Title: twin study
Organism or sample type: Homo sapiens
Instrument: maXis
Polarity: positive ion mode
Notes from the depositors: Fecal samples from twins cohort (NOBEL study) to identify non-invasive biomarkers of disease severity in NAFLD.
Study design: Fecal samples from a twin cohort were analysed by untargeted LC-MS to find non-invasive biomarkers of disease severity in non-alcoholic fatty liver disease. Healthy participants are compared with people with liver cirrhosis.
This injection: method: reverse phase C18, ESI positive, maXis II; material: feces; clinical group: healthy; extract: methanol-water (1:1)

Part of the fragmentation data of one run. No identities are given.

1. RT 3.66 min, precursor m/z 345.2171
strong (>30%): 345.2180
medium (5-30%): 285.1967 284.2023 219.0764 184.0755
weak (<5%): 328.1942 327.2034 286.1988 241.2342 240.2330 207.0744 206.0707 205.0592 201.1047 199.0850 185.0729 182.0594 172.0397 170.0590 161.0703 147.0545 146.0572

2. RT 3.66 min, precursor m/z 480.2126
strong (>30%): 480.2117
medium (5-30%): 477.3038 462.2017 453.2229 452.2219 401.3355 392.1966 333.1815 332.1835 320.1732 319.1642 318.1641 305.1462 304.1428 299.1374 273.1208 271.1405 255.1503 255.1073 197.1065 196.0858 183.0958

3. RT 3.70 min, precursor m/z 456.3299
strong (>30%): 456.3307
medium (5-30%): 419.3585 381.3217 379.2420 354.2921 325.2549 308.2416 307.2434 277.2112 275.1870 231.1790 213.1521 170.0738 161.1319 157.0624 149.0932 144.0989 132.0847 105.0658 85.0266 81.0684
weak (<5%): 95.0847

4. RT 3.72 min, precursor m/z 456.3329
strong (>30%): 456.3297
medium (5-30%): 382.2687 325.2462 293.0110 275.1956 274.1424 244.0919 229.1185 225.0997 209.1339 191.0830 189.1630 167.0823 159.1176 157.0923 147.1252 141.0653 128.0670 119.0845 91.0535 85.0273 81.0698

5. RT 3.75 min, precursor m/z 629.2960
strong (>30%): 629.2941 299.1377
medium (5-30%): 509.2533 498.2527 497.2560 483.2379 360.1673 342.1536 341.1470 313.1593 301.1477 300.1424 273.1234 271.1397 255.1473 240.1258 229.1305
weak (<5%): 587.2818 343.1690 325.1569 316.1445 212.1028

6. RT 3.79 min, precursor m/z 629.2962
strong (>30%): 629.2980 299.1405
medium (5-30%): 587.2870 509.2500 508.2341 506.1968 497.2569 496.2501 481.2151 437.2000 360.1686 341.1511 301.1555 298.1661 297.1462 283.1447 255.1563 255.1369 255.1069 240.1236 227.1137 210.0947

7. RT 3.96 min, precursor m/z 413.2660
strong (>30%): 413.2679 411.2497
medium (5-30%): 411.2102 397.3189 395.2863 381.3154 377.1611 342.3040 341.2563 241.2009 231.1772 219.1729 192.0964 175.1416 138.0897 133.1003 121.0963 95.0841 81.0688
weak (<5%): 393.0910 227.1856 129.0657

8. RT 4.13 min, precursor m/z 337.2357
strong (>30%): 335.2232 335.1951 320.2254 282.2388 246.0993 241.2681 239.0056 213.1163 162.1125
medium (5-30%): 303.2303 235.1325 213.0180 193.0806

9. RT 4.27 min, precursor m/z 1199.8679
strong (>30%): 807.5742 415.2814
medium (5-30%): 808.5787 433.2907 416.2843 413.2658

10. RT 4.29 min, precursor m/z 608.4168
strong (>30%): 449.2485 447.2419 357.2756
medium (5-30%): 465.2545 450.2639 448.2459 447.2839 432.2520 431.2465 429.2238 413.2289 411.2658 408.6582 403.2799 402.2570 358.2780 275.1992 253.8971 217.2000 187.0896 121.1000 101.0583

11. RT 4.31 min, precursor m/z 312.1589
strong (>30%): 312.1607 227.0705 169.0628
medium (5-30%): 296.3001 228.0711 199.0764 197.0602 187.0754 161.0599 141.0672 115.0523 112.0742
weak (<5%): 142.0773 138.0898

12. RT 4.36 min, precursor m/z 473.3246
strong (>30%): 473.3260
medium (5-30%): 471.3133 471.2677 461.2951 439.3124 389.3063 369.1931 345.7003 332.1439 327.1366 285.0887 229.1558 209.0797 205.1241 204.1995 141.0671 139.0856 127.1155 119.0848 111.0725
weak (<5%): 177.1480 126.0228

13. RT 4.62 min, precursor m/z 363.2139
strong (>30%): 363.2151 348.3328 86.0956
medium (5-30%): 361.2720 359.0952 319.3351 309.2036 305.1170 302.8916 258.8646 258.2773 251.1895 181.0861 177.0573 165.0919 159.1125 151.1491 95.0823 83.0828

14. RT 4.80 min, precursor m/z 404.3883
strong (>30%): 404.3861
medium (5-30%): 329.2870 313.3281 312.3294 175.1637 96.0919 91.0483
weak (<5%): 399.1972 390.3366 371.2177 369.3283 366.3314 346.0993 312.7169 299.3012 261.1776 215.1023 158.0930 147.0972 146.0413 128.1459 123.1153

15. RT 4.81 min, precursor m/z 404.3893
strong (>30%): 404.3876
medium (5-30%): 385.3476 312.3275 229.0854 205.2003 176.0613 91.0531 91.0367 79.0523
weak (<5%): 402.2578 353.2010 348.1855 296.3154 218.0571 203.0572 194.2011 135.1154 120.0811 114.9753 113.0959 109.0998 81.0676

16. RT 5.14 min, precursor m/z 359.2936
strong (>30%): 359.2968 163.1466 149.1317 135.1148 109.1007
medium (5-30%): 341.2853 323.2699 249.1827 245.2257 237.1792 195.1340 193.1214 181.1251 177.1631 175.1472 169.1270 147.1142 123.1157 121.1001 119.0808 95.0825 81.0682

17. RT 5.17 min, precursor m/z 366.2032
strong (>30%): 366.2060
medium (5-30%): 360.1295 351.3354 347.2531 346.2717 343.1861 319.2611 318.1807 312.0497 277.0742 275.2051 265.0160 256.0085 250.1535 191.0178 177.0516 145.0995 125.0960 121.1014 119.0850 116.0707 80.0509

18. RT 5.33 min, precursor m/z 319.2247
strong (>30%): 319.2253
medium (5-30%): 281.2316 266.2542 265.2480 192.1856 137.1043 135.1078 115.0799

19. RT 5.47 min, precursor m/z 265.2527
strong (>30%): 265.2544 247.2407 111.1171 109.1015 97.0997 95.0851 83.0854
medium (5-30%): 248.2468 209.1818 191.1810 177.1621 165.1640 163.1505 149.1324 139.1093 135.1151 125.1314 121.1005 111.0832 107.0834 97.0652 81.0683

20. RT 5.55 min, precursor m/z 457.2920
strong (>30%): 457.2970 165.0904
medium (5-30%): 247.1134 179.0832 115.0347
weak (<5%): 455.3396 397.1830 379.7138 378.2625 277.2010 272.2484 249.1837 201.1593 177.1620 174.1062 169.1033 161.1051 155.0875 151.0844 141.0651 108.0824 91.0524

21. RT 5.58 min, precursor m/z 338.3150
strong (>30%): 338.3160 268.3012
medium (5-30%): 336.3049 319.2259 269.3042 76.0350
weak (<5%): 320.2477 311.3258 293.0231 275.1677 265.1186 264.2358 172.0248 164.1499 163.1441 161.1374 139.0635 138.0750 135.1131 124.0529 114.0680 111.1016

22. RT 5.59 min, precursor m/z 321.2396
strong (>30%): 321.2434 165.0901
medium (5-30%): 287.1938 262.0982 259.1342 214.1769 210.9206 191.1440 186.1233 179.1398 177.1285 169.1217 161.1298 155.1144 151.1101 137.1340 111.1129 109.0955 105.0671 96.0902 93.0667 83.0857

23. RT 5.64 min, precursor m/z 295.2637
strong (>30%): 295.2647
medium (5-30%): 293.2318 293.1970 254.1017 239.2045 196.0869 165.0975 151.1509 136.0141 121.0991 119.0887 109.0613 93.0701 81.0683

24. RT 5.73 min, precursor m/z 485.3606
strong (>30%): 485.3616
weak (<5%): 483.3512 482.3784 481.2112 465.3628 447.3643 420.0055 360.2097 359.1906 321.2753 317.2568 279.2260 263.2371 252.2138 242.1663 165.0913 151.0559 134.0393 129.0506 109.1054 83.0493 81.0683

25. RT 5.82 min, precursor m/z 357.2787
strong (>30%): 357.2806 181.1181
medium (5-30%): 247.1728 229.2020 227.1822 221.1488 216.1774 215.1793 195.1364 175.1514 161.1311 153.0845 149.1307 147.1133 145.1017 135.1151 133.1014 119.0833 109.0993 107.0787 105.0672 93.0710

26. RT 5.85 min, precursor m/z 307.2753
strong (>30%): 307.2741 305.3080
medium (5-30%): 292.2507 285.1358 266.2417 263.0871 259.1195 208.9436 137.1281 121.0993 98.0591
weak (<5%): 300.7879 277.8770 218.8715

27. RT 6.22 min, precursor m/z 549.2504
strong (>30%): 549.2516
medium (5-30%): 529.4285 522.2548 521.2570 493.2750 478.2287 461.1899 447.2188 434.2325 433.2023 421.2381 420.2312 419.2233 407.2144 406.2126 405.2038 404.1975 403.1942 391.1895 390.1653 389.1846 375.1643

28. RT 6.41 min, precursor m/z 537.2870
strong (>30%): 537.2894
medium (5-30%): 522.2632 509.2955 493.2618 449.2231 437.2720 435.2538 434.2099 423.2529 422.2523 421.2403 419.2245 407.2181 405.2048 393.2072 392.1874 391.1909 377.1786 207.0902 175.1490
weak (<5%): 390.1803 375.1550

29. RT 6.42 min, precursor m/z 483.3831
strong (>30%): 483.3824
medium (5-30%): 481.3699 293.0395 289.1917 183.0370 125.1361 85.0258
weak (<5%): 416.7019 356.3174 354.3178 266.1218 261.2460 243.2392 243.1716 201.0571 186.0668 181.0750 161.0918 149.0038 111.1167 94.0375 85.0989

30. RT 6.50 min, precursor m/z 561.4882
strong (>30%): 561.4907 263.2372 245.2261 111.1153 109.0999 97.0993 95.0838 83.0845 81.0687
medium (5-30%): 543.4780 179.1413 175.1484 163.1476 161.1311 151.1115 147.1152 133.0999 125.1313 123.1160 121.1004 119.0843 105.0685

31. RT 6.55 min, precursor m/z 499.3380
strong (>30%): 499.3382
weak (<5%): 497.3692 497.3309 496.3466 490.8869 449.1447 426.6540 419.1331 402.3316 396.3471 395.1577 335.2583 303.2124 277.1790 236.2337 229.1397 209.0695 187.1407 181.0142 171.0808 140.0702 105.0692

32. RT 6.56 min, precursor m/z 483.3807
strong (>30%): 483.3752
medium (5-30%): 481.3335
weak (<5%): 465.3742 452.3485 437.0504 397.3028 375.9641 315.1581 299.2022 265.1692 261.1824 225.8846 203.0974 199.0708 189.1608 188.9924 187.0437 166.9935 141.0701 135.1170 124.0728 105.0281

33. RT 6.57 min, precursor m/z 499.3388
strong (>30%): 499.3354
medium (5-30%): 497.3572 497.3234 450.3790 404.2218 343.2696 337.2163 302.1035 282.8446 271.1574 239.1285 213.1251 189.1527 183.1171 182.0393 177.1265 140.0692 81.0686 80.0529
weak (<5%): 409.3058 165.0876 151.0682

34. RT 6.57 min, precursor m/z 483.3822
strong (>30%): 483.3813
medium (5-30%): 481.3639
weak (<5%): 480.4135 480.3243 480.2496 454.3520 453.3659 451.2819 378.3475 367.3209 339.1620 321.2803 319.2585 263.1638 245.2223 219.2077 201.1088 189.1652 187.1244 111.1177 109.1017 94.0374

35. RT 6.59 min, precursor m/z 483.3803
strong (>30%): 483.3832 481.3602
medium (5-30%): 481.3182 454.3761 453.3667 326.0261 322.3510 321.2695 319.2564 214.1302
weak (<5%): 481.2741 455.3395 368.3342 354.3087 308.2942 223.0432 203.1776 202.0452 179.0663 163.1435 152.0754 139.1098

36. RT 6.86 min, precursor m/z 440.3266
strong (>30%): 440.3270
medium (5-30%): 158.0304
weak (<5%): 349.3438 332.2186 305.2795 299.1415 280.3099 244.1885 221.2306 219.1263 205.1284 199.0733 186.0902 177.1684 176.0524 175.1036 165.0900 161.0972 157.9669 157.1165 148.0567 81.0663

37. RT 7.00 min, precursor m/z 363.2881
strong (>30%): 363.2870
medium (5-30%): 323.2689 318.3030 304.2768 219.2063 146.9764 134.1053 123.1156 109.0982
weak (<5%): 361.3145 347.2564 302.2576 178.1708

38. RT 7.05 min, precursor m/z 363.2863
strong (>30%): 363.2856
weak (<5%): 361.3076 343.2202 324.2970 247.2149 239.0918 135.0896

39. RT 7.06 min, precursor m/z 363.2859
strong (>30%): 363.2869
weak (<5%): 361.3087 361.1797 347.2099 339.2765 339.2407 321.1132 319.3081 303.0903 281.7086 273.1326 239.0593 227.1138 178.1681 141.0794 123.0420 104.9942

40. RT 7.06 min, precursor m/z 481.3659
strong (>30%): 481.3634
medium (5-30%): 479.3530
weak (<5%): 479.2923 453.0725 426.3315 418.0853 330.9267 271.9192 209.8691 203.0697 201.0000 185.0085 181.9889 180.9731 179.0796 178.0233 165.0928 142.9760 97.0967 93.0669 85.0279 81.0687

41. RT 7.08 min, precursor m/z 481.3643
strong (>30%): 481.3643
medium (5-30%): 479.3385 449.3682 336.9663 325.2437 144.0948 119.0019
weak (<5%): 478.2723 427.3560 379.1577 296.9371 279.1460 277.9138 237.1875 210.8804 203.0794 198.1115 165.0869 155.0273 151.0945 145.9821 134.0597

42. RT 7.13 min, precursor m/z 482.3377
strong (>30%): 482.3364
medium (5-30%): 479.3525 319.2673
weak (<5%): 480.3268 467.3385 464.2897 449.3346 440.3201 320.2506 291.0915 282.1013 273.1743 267.1321 246.1189 227.1072 175.1124 165.0849 163.0820 154.9613 129.0669 123.0216 98.9842

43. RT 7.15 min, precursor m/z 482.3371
strong (>30%): 482.3392
medium (5-30%): 480.3513 468.3902 456.0658 438.2485 381.2741 346.9422 320.2599 319.2614 311.2922 301.0597 250.9599 227.1099 201.9716 181.9846 176.1387 170.9804 165.0873 164.0900
weak (<5%): 237.1136 209.0775 195.0323

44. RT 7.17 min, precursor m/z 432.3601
strong (>30%): 414.3492 151.0747 150.0681
medium (5-30%): 415.3510 191.1092 177.0880 164.0794 163.1096 152.0753 123.0788 121.0630 95.0843
weak (<5%): 111.0428 81.0698

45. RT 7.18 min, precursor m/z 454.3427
strong (>30%): 454.3407
medium (5-30%): 305.2770 213.0936 176.9897 165.0906 155.0094 145.0918 123.1172
weak (<5%): 452.2931 338.2456 306.2816 252.0879 211.1070 209.0741 152.0783

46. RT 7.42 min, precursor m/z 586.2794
strong (>30%): 586.2825 301.1546 299.1397 288.1447
medium (5-30%): 302.1583 300.1428 289.1496 287.1353 286.1314 273.1250 271.1394 229.1333 227.1189 225.1035 212.0984 211.1221 210.0869 181.0833
weak (<5%): 269.1016 230.1386 224.1084 213.0979

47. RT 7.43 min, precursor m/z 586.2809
strong (>30%): 586.2791 301.1548 299.1386 288.1469
medium (5-30%): 584.2613 302.1563 300.1444 289.1501 287.1423 286.1330 273.1573 273.1220 271.1430 229.1318 227.1178 225.1032 224.1065 213.1028 211.0878 210.0907 199.0849
weak (<5%): 213.1363

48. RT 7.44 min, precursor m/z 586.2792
strong (>30%): 586.2802 301.1545 299.1387 288.1461
medium (5-30%): 584.2670 302.1584 300.1422 289.1497 286.1305 273.1555 273.1240 271.1446 239.1166 229.1351 227.1176 213.1004
weak (<5%): 242.1436 225.1015 224.1034 213.1360 211.1241 199.0871

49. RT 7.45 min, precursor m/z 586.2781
strong (>30%): 586.2767 301.1536 299.1384 288.1456
medium (5-30%): 584.2679 302.1602 300.1418 289.1516 286.1295 285.1188 273.1208 271.1427 269.1042 229.1358 227.1145 225.0966 213.1023 212.0933 211.0863
weak (<5%): 303.1655 240.1208 199.1253

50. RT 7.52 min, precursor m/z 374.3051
strong (>30%): 374.3098 110.0588
medium (5-30%): 357.1243 356.2648 355.2792 328.1084 327.3110 246.0251 192.1753 121.0999 113.0814 111.1133 109.0996 105.0666 81.0661

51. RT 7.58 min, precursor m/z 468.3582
strong (>30%): 468.3582
medium (5-30%): 466.3742 465.3716
weak (<5%): 454.2019 453.2511 452.3446 412.9120 398.2966 393.2116 361.1886 306.2827 250.0716 241.1460 211.1459 211.0935 204.0704 186.0700 166.0945 166.0749 165.0861 143.0687 109.1001

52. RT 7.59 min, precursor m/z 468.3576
strong (>30%): 468.3574
medium (5-30%): 466.3718 465.3739 204.0723
weak (<5%): 466.4102 465.3094 431.3688 385.3089 341.3046 305.2826 287.1080 283.2751 217.1159 208.9818 187.0728 186.0671 176.0682 175.0854 166.1121 166.0910 165.0854 140.1044

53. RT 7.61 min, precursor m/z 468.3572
strong (>30%): 468.3536
medium (5-30%): 466.3730 465.3713 305.2784
weak (<5%): 456.1482 453.3368 430.3499 429.8761 341.2951 325.2409 300.0545 297.1355 295.1801 267.1170 251.1411 209.0792 189.1593 186.0788 166.0977 165.0841 137.1357 79.0528

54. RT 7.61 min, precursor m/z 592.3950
strong (>30%): 416.3633 302.1566 301.1537 151.0742
medium (5-30%): 589.2944 417.3659 289.1495 288.1479 273.1569 259.1418 242.1387 214.1447 213.1376 212.0912 191.1045 152.0784 150.0659
weak (<5%): 589.4274 227.1140 213.0979

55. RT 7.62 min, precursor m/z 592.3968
strong (>30%): 417.3698 416.3658 302.1581 301.1540 151.0731
medium (5-30%): 589.4443 589.3006 289.1500 288.1404 273.1550 227.1163 191.1057 152.0798 150.0672 124.0839
weak (<5%): 418.3708

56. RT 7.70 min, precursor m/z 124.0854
strong (>30%): 124.0844 124.0336
medium (5-30%): 123.0906
weak (<5%): 124.2396

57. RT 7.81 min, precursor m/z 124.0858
strong (>30%): 124.0848
medium (5-30%): 83.0652

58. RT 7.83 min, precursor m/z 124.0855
strong (>30%): 124.0861
medium (5-30%): 83.0550

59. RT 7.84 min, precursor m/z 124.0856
strong (>30%): 124.0877
medium (5-30%): 123.0883
weak (<5%): 124.2064

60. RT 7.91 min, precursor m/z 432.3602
strong (>30%): 191.1075 164.0843 151.0751
medium (5-30%): 432.3614 416.3715 415.3561 414.3499 192.1097 189.0920 176.0813 173.0938 163.1142 161.0600 155.0895 152.0815 149.0957 145.0988 137.0589 135.0784 121.0671 95.0845
weak (<5%): 163.0747
